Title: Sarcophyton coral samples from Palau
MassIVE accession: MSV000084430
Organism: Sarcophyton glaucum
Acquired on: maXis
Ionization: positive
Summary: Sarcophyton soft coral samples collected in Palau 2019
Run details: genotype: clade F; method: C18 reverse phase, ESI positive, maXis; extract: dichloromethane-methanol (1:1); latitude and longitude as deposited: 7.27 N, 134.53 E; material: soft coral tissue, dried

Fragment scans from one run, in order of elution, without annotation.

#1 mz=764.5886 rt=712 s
- TOP (70-100%): 764.5864
- MID (10-30%): 700.5892	480.3084	416.3099	701.5921
- LOW (0-10%): 481.3114	417.3089	642.5878	761.6074	702.5925	482.3077	658.5771	762.6066	418.3201	101.0392	374.2914	628.5640	659.5859

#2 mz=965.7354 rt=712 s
- TOP (70-100%): 965.7347
- LOW (0-10%): 310.2679	309.2651	389.2103	963.6410

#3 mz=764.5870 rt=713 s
- TOP (70-100%): 764.5865
- MID (10-30%): 480.3085	700.5872	416.3074
- LOW (0-10%): 701.5917	481.3088	417.3123	642.5755	761.5908	702.6050	658.5789	482.3100	358.3011	418.3235	643.5763	762.6154	659.5806	374.3020

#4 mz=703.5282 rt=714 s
- TOP (70-100%): 703.5300	335.1717
- HIGH (30-70%): 336.3150
- MID (10-30%): 336.1768	400.3194	337.3172
- LOW (0-10%): 700.5389	701.5620	401.3170	125.1039	147.0920	450.3143	319.1731	215.1606	337.1743	382.3013	175.1279	320.1822

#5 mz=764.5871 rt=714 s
- TOP (70-100%): 764.5879
- MID (10-30%): 700.5875	480.3087	416.3080	701.5872
- LOW (0-10%): 481.3121	417.3093	761.5897	702.5906	418.3211	658.5818	482.3087	642.5853	659.5754	762.5856	278.1619	358.2978	629.5661

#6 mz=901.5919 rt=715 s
- TOP (70-100%): 591.2598
- HIGH (30-70%): 623.2856	592.2649	901.5907
- MID (10-30%): 624.2928	563.2637	869.5646	622.2802	870.5690	531.2366	559.2323
- LOW (0-10%): 564.2696	625.2847	593.2633	590.2548	532.2360	764.5826	560.2395

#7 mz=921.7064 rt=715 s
- TOP (70-100%): 921.7051
- LOW (0-10%): 918.5898	645.2721	639.2767	640.2810	537.2252	579.2612	646.2719	613.2485	622.2730	621.2642	919.5930	625.2234	886.5684	309.2672	641.2837	647.2640	580.2669

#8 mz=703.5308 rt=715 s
- TOP (70-100%): 336.3155	335.1711	703.5286
- HIGH (30-70%): 400.3172
- MID (10-30%): 337.3176	336.1756	701.5162
- LOW (0-10%): 401.3229	382.3075	701.5677	700.5391	642.5438	321.1556	386.2937	108.0128	97.0715	444.2986	445.3123

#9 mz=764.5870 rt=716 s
- TOP (70-100%): 764.5877
- MID (10-30%): 480.3080	700.5882	416.3058
- LOW (0-10%): 701.5876	481.3101	761.5875	417.3115	762.5842	418.3260	702.5873	760.5869	642.5889	358.2979	643.5804	762.5256	482.3001	658.5693

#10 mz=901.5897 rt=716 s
- TOP (70-100%): 591.2582
- HIGH (30-70%): 623.2863	901.5913	592.2607
- MID (10-30%): 624.2867	622.2798	869.5648	563.2635	531.2383	870.5677
- LOW (0-10%): 593.2668	559.2351	532.2396	625.2908	564.2665	560.2365	899.6852	590.2708

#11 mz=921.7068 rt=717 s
- TOP (70-100%): 921.7068
- LOW (0-10%): 645.2645	918.5870	639.2773	537.2198	640.2863	622.2789	310.2676	646.2689	919.6154	625.2241	641.2980	665.4228	626.2213	613.2328	309.2633	552.2780	579.2598

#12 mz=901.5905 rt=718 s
- TOP (70-100%): 591.2606	623.2857
- HIGH (30-70%): 901.5893	592.2626
- MID (10-30%): 624.2910	563.2631	869.5618	622.2805	531.2347
- LOW (0-10%): 593.2636	559.2293	870.5649	564.2664	590.2523	560.2371	532.2396	625.2933	561.2485

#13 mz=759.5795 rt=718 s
- TOP (70-100%): 759.5781
- MID (10-30%): 647.4510
- LOW (0-10%): 757.5811	428.3669	648.4529	349.1880	535.3193	480.3097	700.5858	147.0903	101.0400	649.4528	416.3138	255.1966	401.3240	756.6306	161.1088	621.5390

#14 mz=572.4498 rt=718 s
- TOP (70-100%): 316.1971
- HIGH (30-70%): 232.0976
- MID (10-30%): 138.0106	317.2012	233.1008
- LOW (0-10%): 191.1580	220.0965	318.1956	107.0555	166.0441	126.0094	139.0126	140.0069	234.0964	121.0745	109.0685	192.0634	192.1601

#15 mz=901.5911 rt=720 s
- TOP (70-100%): 591.2604
- HIGH (30-70%): 623.2857	901.5900	592.2637
- MID (10-30%): 624.2911	869.5625	563.2642	622.2814	870.5665	559.2327
- LOW (0-10%): 564.2667	593.2629	531.2379	560.2349	625.2840	590.2477	532.2390	871.5726

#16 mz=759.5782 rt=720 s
- TOP (70-100%): 759.5797
- MID (10-30%): 647.4533
- LOW (0-10%): 757.5837	349.1896	648.4500	535.3235	428.3635	350.1923	83.0508	649.4562	480.3069	536.3229	756.5734	430.3750	429.3745	537.3245	149.1053	135.0836

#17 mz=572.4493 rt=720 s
- TOP (70-100%): 316.1971
- HIGH (30-70%): 232.0976
- MID (10-30%): 138.0102	317.2008	191.1582	233.1008
- LOW (0-10%): 220.0967	126.0095	166.0452	318.1965	107.0546	192.1621	234.0955	246.1176	109.0705	123.9923	135.0889	95.0542

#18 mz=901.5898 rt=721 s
- TOP (70-100%): 591.2607
- HIGH (30-70%): 623.2852	901.5878	592.2639
- MID (10-30%): 563.2632	624.2887	869.5616	622.2776	531.2361	593.2666
- LOW (0-10%): 870.5699	559.2347	564.2690	871.5692	625.2880	532.2383	590.2456	560.2316

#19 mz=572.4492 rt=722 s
- TOP (70-100%): 316.1971
- HIGH (30-70%): 232.0982	317.2014
- MID (10-30%): 138.0107	191.1588
- LOW (0-10%): 233.1012	107.0546	166.0440	220.0967	569.4897	234.0937	318.1961	121.0728	139.0119	164.0269	140.0111	570.4757	192.0609

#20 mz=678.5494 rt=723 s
- TOP (70-100%): 678.5476
- HIGH (30-70%): 614.5486
- MID (10-30%): 422.3018	615.5532
- LOW (0-10%): 358.2965	423.3033	394.2651	676.5480	616.5540	330.2651	359.2996	383.3574	675.5486	360.3126	395.2717	424.3070	203.1583	616.4609

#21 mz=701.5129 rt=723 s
- TOP (70-100%): 293.1224	701.5134
- MID (10-30%): 294.1270
- LOW (0-10%): 359.2843	317.1580	699.5346	336.3161	308.2812	444.3086	400.3183	337.3128	383.3529	435.3391	309.2839	318.1587	158.9410	593.5744	360.2908

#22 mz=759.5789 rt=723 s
- TOP (70-100%): 759.5797
- MID (10-30%): 757.5800	349.1887
- LOW (0-10%): 647.4472	648.4539	428.3694	535.3191	350.1949	311.2584	700.5897	424.1934	756.6097	351.1938	135.0893	536.3284	649.4564	158.9354	271.1881

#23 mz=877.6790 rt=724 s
- TOP (70-100%): 877.6807
- MID (10-30%): 811.4701
- LOW (0-10%): 623.4025	875.6459	339.1927	874.5883	207.9786	813.4759	875.5919	563.4573	812.4891	80.9138	565.4242	844.5497	595.2713	534.2460	874.7439	387.2409

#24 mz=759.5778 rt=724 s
- TOP (70-100%): 759.5790
- HIGH (30-70%): 757.5775
- MID (10-30%): 349.1894	647.4509
- LOW (0-10%): 350.1923	428.3664	648.4531	535.3228	147.0899	226.9331	536.3250	694.5707	649.4592	756.5897	311.2589	255.1913	757.4019	756.6379

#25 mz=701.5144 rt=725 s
- TOP (70-100%): 293.1228	701.5142
- MID (10-30%): 294.1266	317.1619	359.2832	699.5329
- LOW (0-10%): 360.2900	336.3156	400.3158	295.1270	401.3209	318.1699	121.0733	308.2801	226.9342	179.1229	698.5752	444.3055

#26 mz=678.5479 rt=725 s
- TOP (70-100%): 678.5491
- HIGH (30-70%): 614.5476
- MID (10-30%): 422.3003	358.2973
- LOW (0-10%): 615.5539	394.2678	676.5536	675.5568	423.3034	383.3611	617.4766	676.5034	359.3069	424.2959	675.6873	676.3878	123.0520	616.5491

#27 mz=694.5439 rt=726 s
- TOP (70-100%): 694.5428
- MID (10-30%): 438.2942	630.5438	692.5629	631.5467	374.2945
- LOW (0-10%): 439.2972	124.0093	422.2995	628.5668	376.3034	317.1587	375.3000	440.2931	632.5538	691.5244	226.9325	629.5657

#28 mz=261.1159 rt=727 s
- TOP (70-100%): 261.1135
- LOW (0-10%): 190.9506	190.0744	205.1006	133.0762	156.1123	228.8713	179.0892	189.0694	186.0272	219.1015	151.9712

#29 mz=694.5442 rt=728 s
- TOP (70-100%): 694.5438
- HIGH (30-70%): 630.5458
- MID (10-30%): 438.2935	692.5634	374.2930	631.5497
- LOW (0-10%): 439.2961	422.2978	375.3020	628.5614	629.5635	124.0071	376.3112	632.5466	410.2619	692.4518	691.5529	423.3054

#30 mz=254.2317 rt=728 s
- TOP (70-100%): 212.2171
- MID (10-30%): 254.2294	213.2194	109.0733	210.2029
- LOW (0-10%): 128.1124	69.0326	212.0970	184.9557	211.2072	83.0509	185.0640	86.0640
